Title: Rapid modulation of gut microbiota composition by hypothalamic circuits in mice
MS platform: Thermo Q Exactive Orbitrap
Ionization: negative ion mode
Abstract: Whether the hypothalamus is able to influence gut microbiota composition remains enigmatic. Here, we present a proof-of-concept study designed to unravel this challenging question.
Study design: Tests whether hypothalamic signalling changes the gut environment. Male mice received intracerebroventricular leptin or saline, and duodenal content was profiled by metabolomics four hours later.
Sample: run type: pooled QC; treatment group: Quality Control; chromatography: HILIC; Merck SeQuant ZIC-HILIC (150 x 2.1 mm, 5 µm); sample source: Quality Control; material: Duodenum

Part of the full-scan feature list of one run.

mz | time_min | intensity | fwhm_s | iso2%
205.8403 | 8.97 | 9.8e4 | 55 | -
204.0308 | 8.97 | 8.8e4 | 16 | -
287.6117 | 8.97 | 7.3e4 | 29 | -
461.2069 | 8.97 | 6.4e4 | 13 | -
247.0041 | 8.97 | 6.0e4 | 23 | -
158.9921 | 8.97 | 4.3e4 | 39 | -
427.1753 | 8.97 | 3.5e4 | 16 | -
384.1367 | 9.02 | 8.2e5 | 13 | -
428.2515 | 9.02 | 5.6e5 | 13 | -
301.0960 | 9.02 | 5.2e5 | 10 | -
431.2510 | 9.02 | 4.9e5 | 16 | -
467.2275 | 9.02 | 4.7e5 | 16 | 30
464.2281 | 9.02 | 2.4e5 | 20 | -
458.2618 | 9.02 | 1.8e5 | 20 | -
494.2381 | 9.02 | 1.6e5 | 16 | -
421.2090 | 9.02 | 1.5e5 | 10 | -
328.1878 | 9.02 | 1.3e5 | 23 | -
375.1707 | 9.02 | 1.1e5 | 16 | -
411.1474 | 9.02 | 9.7e4 | 16 | -
455.1734 | 9.02 | 7.8e4 | 23 | -
419.1971 | 9.02 | 6.0e4 | 20 | -
369.2142 | 9.02 | 4.7e4 | 39 | -
94.9726 | 9.02 | 3.9e4 | 20 | -
484.2772 | 9.08 | 4.6e5 | 16 | -
302.1719 | 9.08 | 3.6e5 | 16 | -
538.3135 | 9.08 | 3.4e5 | 10 | -
338.1487 | 9.08 | 3.3e5 | 13 | -
194.0136 | 9.08 | 1.5e5 | 20 | -
552.2840 | 9.08 | 1.4e5 | 23 | -
340.1461 | 9.08 | 1.3e5 | 10 | -
599.3410 | 9.08 | 1.1e5 | 26 | -
381.2146 | 9.08 | 1.1e5 | 23 | -
91.9909 | 9.08 | 7.2e4 | 36 | -
80.9726 | 9.13 | 4.2e5 | 13 | -
154.0587 | 9.13 | 3.2e5 | 13 | -
221.9033 | 9.13 | 2.7e5 | 29 | -
288.9751 | 9.13 | 2.2e5 | 29 | -
500.2718 | 9.13 | 2.2e5 | 13 | -
228.0105 | 9.13 | 2.2e5 | 29 | -
150.0410 | 9.13 | 5.0e4 | 20 | -
181.0727 | 9.19 | 6.5e5 | 13 | -
210.9322 | 9.19 | 6.0e5 | 10 | -
275.0535 | 9.19 | 4.7e5 | 16 | -
277.0507 | 9.19 | 1.5e5 | 48 | -
284.1613 | 9.19 | 1.4e5 | 26 | -
350.1096 | 9.19 | 1.3e5 | 20 | -
80.9728 | 9.24 | 5.6e5 | 19 | -
316.1879 | 9.24 | 5.0e5 | 23 | -
352.1646 | 9.24 | 4.2e5 | 26 | -
71.0139 | 9.24 | 3.4e5 | 19 | -
134.8959 | 9.24 | 2.7e5 | 52 | -
92.0106 | 9.24 | 7.1e4 | 55 | -
135.8960 | 9.24 | 4.1e4 | 26 | -
242.0519 | 9.29 | 4.1e5 | 16 | -
305.9767 | 9.29 | 3.1e5 | 19 | -
295.1067 | 9.29 | 2.8e5 | 19 | -
293.0098 | 9.29 | 1.2e5 | 16 | -
399.2250 | 9.29 | 7.3e4 | 39 | -
601.3200 | 9.29 | 5.4e4 | 39 | -
80.9775 | 9.35 | 5.6e5 | 29 | -
517.9884 | 9.35 | 2.5e5 | 16 | -
317.0645 | 9.35 | 2.3e5 | 22 | -
513.9950 | 9.35 | 2.2e5 | 19 | -
407.9892 | 9.35 | 1.9e5 | 16 | -
80.9946 | 9.35 | 1.9e5 | 26 | -
80.9795 | 9.35 | 1.4e5 | 23 | -
319.0614 | 9.35 | 9.7e4 | 13 | -
80.9808 | 9.35 | 9.5e4 | 23 | -
326.4873 | 9.35 | 8.6e4 | 16 | -
171.0090 | 9.35 | 4.7e4 | 16 | -
106.9239 | 9.40 | 8.5e5 | 23 | -
301.9825 | 9.40 | 8.5e5 | 19 | -
80.9778 | 9.40 | 7.5e5 | 19 | -
303.9796 | 9.40 | 7.5e5 | 19 | -
462.9888 | 9.40 | 7.4e5 | 19 | -
108.9211 | 9.40 | 7.3e5 | 23 | -
460.9919 | 9.40 | 6.4e5 | 19 | -
250.9763 | 9.40 | 6.1e5 | 23 | -
246.9823 | 9.40 | 6.0e5 | 23 | -
330.4811 | 9.40 | 5.6e5 | 16 | -
328.4842 | 9.40 | 5.4e5 | 16 | -
464.9861 | 9.40 | 5.3e5 | 19 | -
329.4827 | 9.40 | 5.2e5 | 19 | -
91.9674 | 9.40 | 5.1e5 | 23 | -
199.9710 | 9.40 | 5.0e5 | 23 | -
354.9861 | 9.40 | 4.2e5 | 19 | -
356.9829 | 9.40 | 4.1e5 | 19 | -
299.9854 | 9.40 | 4.1e5 | 19 | -
127.9447 | 9.40 | 3.8e5 | 19 | -
80.9785 | 9.40 | 3.2e5 | 19 | -
110.9182 | 9.40 | 2.5e5 | 23 | -
409.9860 | 9.40 | 2.4e5 | 19 | -
327.4858 | 9.40 | 2.4e5 | 16 | -
178.9505 | 9.40 | 2.1e5 | 19 | -
146.9682 | 9.40 | 1.9e5 | 16 | -
176.9535 | 9.40 | 1.9e5 | 16 | -
358.9799 | 9.40 | 1.7e5 | 16 | -
125.0024 | 9.40 | 1.1e5 | 39 | -
82.9926 | 9.40 | 7.7e4 | 26 | -
210.9322 | 9.45 | 5.6e5 | 22 | -
355.9844 | 9.45 | 3.7e5 | 13 | -
165.0349 | 9.45 | 2.5e5 | 13 | -
153.8697 | 9.45 | 2.0e5 | 29 | -
84.9766 | 9.45 | 1.7e5 | 42 | -
155.8668 | 9.45 | 1.6e5 | 22 | -
94.9258 | 9.45 | 1.3e5 | 29 | -
286.9117 | 9.45 | 1.2e5 | 19 | -
136.8929 | 9.45 | 8.2e4 | 52 | -
82.9521 | 9.45 | 6.5e4 | 29 | -
411.1476 | 9.51 | 8.7e5 | 10 | -
291.0663 | 9.51 | 8.6e5 | 10 | -
223.0860 | 9.51 | 8.2e5 | 22 | -
257.0699 | 9.51 | 7.5e5 | 10 | -
80.9657 | 9.51 | 6.8e5 | 13 | -
375.1711 | 9.51 | 4.9e5 | 13 | -
68.9957 | 9.51 | 3.1e5 | 26 | -
361.0907 | 9.51 | 2.7e5 | 16 | -
225.0830 | 9.51 | 2.6e5 | 19 | -
168.9822 | 9.51 | 2.6e5 | 13 | -
259.0667 | 9.51 | 2.6e5 | 10 | -
92.9287 | 9.51 | 1.8e5 | 39 | -
432.1925 | 9.51 | 1.5e5 | 16 | -
212.9285 | 9.51 | 8.9e4 | 13 | -
366.1440 | 9.51 | 8.7e4 | 29 | -
130.9585 | 9.56 | 9.1e5 | 19 | -
221.9032 | 9.56 | 6.7e5 | 23 | -
134.8663 | 9.56 | 6.5e5 | 102 | -
163.8407 | 9.56 | 4.8e5 | 32 | -
415.2198 | 9.56 | 3.8e5 | 13 | -
145.0154 | 9.56 | 3.2e5 | 57 | -
136.8644 | 9.56 | 3.2e5 | 102 | -
211.0020 | 9.56 | 3.1e5 | 26 | -
132.9556 | 9.56 | 2.8e5 | 13 | -
191.0205 | 9.56 | 2.7e5 | 64 | -
387.2251 | 9.56 | 2.5e5 | 13 | -
454.2671 | 9.56 | 2.2e5 | 16 | -
223.9004 | 9.56 | 2.2e5 | 26 | -
133.0087 | 9.56 | 1.9e5 | 48 | -
423.2015 | 9.56 | 1.8e5 | 13 | -
541.2975 | 9.56 | 1.7e5 | 13 | -
494.2382 | 9.56 | 1.6e5 | 13 | -
66.0097 | 9.56 | 1.6e5 | 67 | -
162.8332 | 9.56 | 1.5e5 | 19 | -
355.1988 | 9.56 | 1.4e5 | 48 | -
458.2616 | 9.56 | 1.4e5 | 13 | -
138.0208 | 9.56 | 9.6e4 | 70 | -
205.0359 | 9.56 | 8.8e4 | 64 | -
139.0048 | 9.56 | 7.1e4 | 38 | -
244.9855 | 9.56 | 6.9e4 | 64 | -
125.9301 | 9.56 | 5.4e4 | 23 | -
385.2093 | 9.61 | 9.0e5 | 16 | -
316.1514 | 9.61 | 8.2e5 | 16 | -
128.9343 | 9.61 | 7.9e5 | 70 | -
71.0139 | 9.61 | 5.6e5 | 16 | -
338.1491 | 9.61 | 5.6e5 | 13 | -
290.1179 | 9.61 | 3.7e5 | 10 | -
320.1288 | 9.61 | 3.2e5 | 13 | -
178.9782 | 9.61 | 2.6e5 | 54 | -
344.1831 | 9.61 | 2.4e5 | 13 | -
255.0575 | 9.61 | 2.3e5 | 16 | -
82.9545 | 9.61 | 2.3e5 | 23 | -
414.2358 | 9.61 | 2.3e5 | 19 | -
444.2463 | 9.61 | 2.2e5 | 19 | -
480.2229 | 9.61 | 2.2e5 | 16 | -
83.0255 | 9.61 | 2.1e5 | 67 | -
135.9721 | 9.61 | 1.9e5 | 32 | -
347.1395 | 9.61 | 1.8e5 | 13 | -
144.9929 | 9.61 | 1.8e5 | 67 | -
340.1458 | 9.61 | 1.7e5 | 16 | -
450.2125 | 9.61 | 1.7e5 | 13 | -
498.2917 | 9.61 | 1.4e5 | 10 | -
150.9990 | 9.61 | 1.2e5 | 54 | -
72.9932 | 9.61 | 1.1e5 | 70 | -
194.9893 | 9.61 | 8.8e4 | 64 | -
84.9517 | 9.61 | 8.4e4 | 23 | -
138.8613 | 9.61 | 7.1e4 | 58 | -
84.9436 | 9.61 | 5.8e4 | 16 | -
82.9466 | 9.61 | 5.8e4 | 64 | -
125.8740 | 9.61 | 5.5e4 | 19 | -
116.9085 | 9.61 | 5.4e4 | 23 | -
237.0618 | 9.61 | 5.2e4 | 16 | -
642.3478 | 9.67 | 4.4e5 | 16 | -
459.2456 | 9.67 | 3.9e5 | 19 | -
254.0153 | 9.67 | 3.2e5 | 26 | -
393.1908 | 9.67 | 2.0e5 | 16 | -
219.8459 | 9.67 | 1.9e5 | 23 | -
253.8267 | 9.67 | 1.6e5 | 23 | -
221.8429 | 9.67 | 1.5e5 | 57 | -
84.9912 | 9.67 | 1.5e5 | 76 | -
207.8373 | 9.67 | 1.3e5 | 23 | -
246.1177 | 9.67 | 8.4e4 | 32 | -
260.8158 | 9.67 | 7.3e4 | 19 | -
222.9033 | 9.67 | 7.3e4 | 16 | -
158.9922 | 9.67 | 4.4e4 | 26 | -
166.8341 | 9.72 | 6.6e5 | 26 | -
357.2144 | 9.72 | 5.0e5 | 13 | -
294.1229 | 9.72 | 4.6e5 | 16 | -
86.0000 | 9.72 | 4.5e5 | 67 | -
370.1211 | 9.72 | 3.8e5 | 16 | -
488.2725 | 9.72 | 3.7e5 | 13 | -
